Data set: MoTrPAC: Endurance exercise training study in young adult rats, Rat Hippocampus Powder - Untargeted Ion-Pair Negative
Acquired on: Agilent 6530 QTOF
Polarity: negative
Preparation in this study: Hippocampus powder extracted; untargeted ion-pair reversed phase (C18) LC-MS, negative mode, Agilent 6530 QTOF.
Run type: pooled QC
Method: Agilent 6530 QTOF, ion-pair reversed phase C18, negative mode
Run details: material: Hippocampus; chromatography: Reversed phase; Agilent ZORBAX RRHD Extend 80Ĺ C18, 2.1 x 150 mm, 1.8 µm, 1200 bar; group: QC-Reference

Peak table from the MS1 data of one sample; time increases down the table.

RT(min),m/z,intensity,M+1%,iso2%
11.19,130.992,2.4e3,-,-
11.19,459.194,2.3e3,-,-
11.19,99.926,1.9e3,-,-
11.19,187.007,1.7e3,-,-
11.19,133.924,1.1e3,-,-
11.19,62.987,1.0e3,-,-
11.21,377.190,3.4e3,-,-
11.21,115.920,3.3e3,-,-
11.21,443.183,3.3e3,32,-
11.23,241.011,2.3e3,-,-
11.23,379.296,1.6e3,33,-
11.23,446.197,1.2e3,-,-
11.23,162.983,1.1e3,-,-
11.24,112.986,4.0e3,-,-
11.24,128.950,1.4e3,-,-
11.24,63.993,1.1e3,-,-
11.26,100.934,4.2e3,-,-
11.26,1124.086,1.7e3,59,25
11.26,209.004,1.2e3,-,-
11.28,226.995,3.5e3,-,-
11.28,131.945,2.7e3,-,-
11.28,161.913,2.2e3,-,-
11.29,1093.157,3.4e3,44,28
11.29,395.148,2.3e3,33,-
11.29,186.982,1.4e3,-,-
11.31,1115.138,2.4e3,44,30
11.31,1137.119,2.0e3,53,21
11.31,1159.104,1.3e3,67,-
11.34,868.064,1.3e3,25,-
11.36,788.089,4.0e3,33,-
11.36,996.742,3.7e3,24,-
11.36,656.831,3.6e3,-,-
11.36,826.786,3.6e3,-,-
11.36,1166.696,3.3e3,-,-
11.36,1065.001,1.6e3,-,-
11.36,1038.016,1.3e3,-,-
11.38,911.765,4.1e3,-,-
11.38,741.809,3.9e3,-,-
11.38,1081.720,3.5e3,-,-
11.38,316.921,3.5e3,-,-
